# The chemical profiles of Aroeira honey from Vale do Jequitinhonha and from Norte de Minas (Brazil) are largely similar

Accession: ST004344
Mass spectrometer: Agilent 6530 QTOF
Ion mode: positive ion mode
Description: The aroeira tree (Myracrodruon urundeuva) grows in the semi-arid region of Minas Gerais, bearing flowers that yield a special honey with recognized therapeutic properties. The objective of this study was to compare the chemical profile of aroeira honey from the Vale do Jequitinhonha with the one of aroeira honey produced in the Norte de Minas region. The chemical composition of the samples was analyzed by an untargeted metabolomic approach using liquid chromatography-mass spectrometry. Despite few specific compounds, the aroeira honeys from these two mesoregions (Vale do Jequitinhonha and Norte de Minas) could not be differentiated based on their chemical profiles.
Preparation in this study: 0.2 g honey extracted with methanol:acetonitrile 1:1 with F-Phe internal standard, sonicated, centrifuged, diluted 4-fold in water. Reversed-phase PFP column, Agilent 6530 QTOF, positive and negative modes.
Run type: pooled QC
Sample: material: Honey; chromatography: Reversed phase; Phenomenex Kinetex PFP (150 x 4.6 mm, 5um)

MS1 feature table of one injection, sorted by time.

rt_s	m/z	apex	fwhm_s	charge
143	126.970	1.2e3	3	-
143	129.013	1.2e3	4	-
143	207.028	1.1e3	5	-
144	186.970	4.6e3	3	-
144	290.124	4.5e3	5	-
144	170.035	4.1e3	5	-
144	260.112	4.1e3	2	-
144	234.989	3.9e3	4	-
144	219.048	3.8e3	4	-
144	159.023	3.8e3	3	-
144	229.029	3.7e3	3	-
144	259.039	3.6e3	3	-
144	161.029	3.6e3	6	-
144	216.980	3.4e3	3	-
144	397.075	3.2e3	3	-
144	144.021	3.2e3	2	-
144	205.028	3.1e3	2	-
144	202.072	2.7e3	4	-
144	387.041	2.6e3	4	-
144	155.024	2.5e3	5	-
144	268.105	2.4e3	4	-
144	176.969	2.2e3	4	-
144	202.106	2.1e3	3	-
144	167.024	2.0e3	3	-
144	211.019	2.0e3	2	-
144	140.986	1.9e3	9	-
144	266.996	1.9e3	2	-
144	198.970	1.7e3	7	-
144	110.012	1.7e3	10	-
144	449.004	1.7e3	4	-
144	271.039	1.7e3	2	-
144	297.009	1.4e3	4	-
144	153.036	1.4e3	3	-
144	185.028	1.4e3	3	-
144	112.040	1.4e3	3	-
144	172.973	1.2e3	5	-
144	241.028	1.2e3	3	-
144	187.079	4.6e3	4	-
144	250.128	4.6e3	5	-
144	220.115	4.1e3	5	-
144	263.072	4.1e3	2	-
144	220.081	3.3e3	5	-
144	495.020	2.7e3	2	-
144	172.059	2.3e3	6	-
144	396.150	2.2e3	4	-
144	265.087	2.0e3	3	-
144	349.069	1.9e3	4	-
144	152.024	1.9e3	5	-
144	412.179	1.6e3	7	-
144	399.086	1.4e3	4	-
144	131.018	1.3e3	6	-
144	349.135	1.1e3	7	-
145	295.115	4.4e3	4	-
145	704.214	3.7e3	2	2
145	364.098	3.6e3	2	-
145	337.023	3.4e3	3	-
145	273.079	3.1e3	3	-
145	622.168	2.9e3	2	-
145	567.104	2.6e3	3	-
145	549.093	2.0e3	3	1
145	183.050	1.7e3	5	-
145	451.616	1.4e3	3	-
145	202.041	1.3e3	4	-
145	243.018	1.1e3	6	-
145	273.585	1.1e3	3	-
145	270.065	4.7e3	3	-
145	729.158	4.4e3	2	-
145	140.024	1.6e3	6	-
145	606.189	1.5e3	6	-
145	938.286	1.4e3	4	2
146	649.218	3.1e3	8	-
146	132.065	2.7e3	7	-
146	201.049	2.5e3	5	-
146	487.172	2.4e3	12	-
146	430.154	1.4e3	3	-
146	144.024	1.2e3	2	-
147	294.120	4.0e3	5	-
147	182.997	3.3e3	8	-
147	312.128	2.6e3	4	-
147	176.092	4.1e3	4	-
147	130.086	2.9e3	6	-
147	146.023	2.4e3	8	-
147	152.987	1.9e3	8	-
147	371.090	1.5e3	3	-
147	384.083	1.4e3	4	-
147	507.113	1.2e3	7	-
148	263.061	3.4e3	4	2
148	282.075	3.3e3	9	-
148	686.203	2.4e3	5	-
148	102.091	2.1e3	3	-
148	414.157	2.0e3	5	-
148	130.088	1.8e3	4	-
148	811.272	1.6e3	6	-
148	516.163	1.4e3	5	-
148	345.058	1.3e3	6	-
148	379.032	1.2e3	3	-
148	651.151	1.1e3	5	-
148	110.033	4.7e3	6	-
148	137.060	4.5e3	5	-
148	256.082	4.2e3	6	-
148	489.101	4.1e3	4	1
148	515.145	3.7e3	4	-
148	311.074	3.2e3	5	-
148	129.054	2.7e3	8	-
148	137.022	2.7e3	7	-
148	307.011	2.2e3	4	-
148	125.061	1.9e3	6	-
148	208.063	1.9e3	6	-
148	630.225	1.8e3	5	-
148	848.251	1.8e3	3	-
148	167.029	1.4e3	5	-
148	105.071	1.3e3	9	-
148	506.199	1.1e3	5	-
148	158.081	1.1e3	5	-
149	247.082	4.5e3	7	-
149	153.055	4.0e3	6	-
149	195.066	3.9e3	5	-
149	155.029	3.2e3	4	-
149	183.063	2.3e3	8	-
149	113.070	2.1e3	5	-
149	425.111	2.1e3	6	-
149	434.619	1.9e3	4	-
149	436.141	1.6e3	6	-
149	677.198	1.5e3	4	-
149	120.065	1.2e3	6	-
149	167.071	1.2e3	4	-
149	171.066	1.1e3	4	-
149	107.050	4.8e3	5	-
149	205.051	4.6e3	4	-
149	180.086	4.4e3	11	1
149	757.240	4.4e3	5	-
149	125.023	4.2e3	6	-
149	119.050	3.5e3	6	-
149	179.070	2.9e3	6	-
149	369.117	2.7e3	5	-
149	351.106	2.6e3	4	-
149	405.139	2.6e3	3	-
149	238.070	2.6e3	4	-
149	361.086	2.5e3	6	-
149	243.087	2.5e3	7	-
149	117.055	2.3e3	11	-
149	141.054	2.0e3	7	-
149	175.040	1.9e3	8	-
149	919.292	1.9e3	4	-
149	344.085	1.8e3	5	-
149	131.049	1.8e3	6	-
149	213.079	1.8e3	9	-
149	333.091	1.8e3	4	-
149	355.105	1.7e3	5	-
149	143.033	1.7e3	5	-
149	196.063	1.6e3	6	-
149	455.120	1.5e3	3	-
149	387.127	1.3e3	3	-
149	523.142	1.2e3	4	-
149	136.049	1.1e3	5	-
149	197.043	1.1e3	5	-
149	179.034	1.1e3	4	-
149	245.113	1.1e3	6	-
150	282.117	4.3e3	5	-
150	729.244	4.2e3	4	-
150	559.167	3.9e3	4	1
150	101.024	2.6e3	6	-
150	121.064	2.6e3	6	-
150	613.196	2.5e3	6	-
150	133.063	2.4e3	7	-
150	255.092	2.4e3	3	-
150	565.176	2.0e3	5	-
150	1063.335	1.9e3	4	-
150	217.050	1.8e3	4	-
150	173.045	1.8e3	4	-
150	721.219	1.6e3	5	-
150	205.087	1.4e3	5	-
150	631.218	1.3e3	4	-
150	384.087	1.1e3	4	-
150	685.194	1.1e3	6	-
150	121.029	4.7e3	5	-
150	161.061	4.5e3	5	-
150	541.152	3.5e3	5	-
150	505.196	3.4e3	8	-
150	901.281	3.2e3	5	1
150	186.077	2.8e3	11	-
150	326.115	2.1e3	2	-
150	157.050	1.8e3	6	-
150	703.207	1.7e3	6	-
150	891.298	1.6e3	4	-
150	187.061	1.5e3	5	-
150	194.053	1.4e3	5	-
150	138.059	1.4e3	6	-
150	103.055	1.4e3	5	-
150	100.048	1.1e3	3	-
151	113.024	3.3e3	6	-
151	421.135	2.2e3	6	-
151	126.055	2.2e3	10	-
151	797.232	1.6e3	7	-
151	617.168	1.4e3	3	-
151	200.091	1.3e3	8	-
151	821.160	1.2e3	5	-
151	847.252	1.0e3	4	-
151	276.108	4.6e3	4	-
151	296.134	2.3e3	5	-
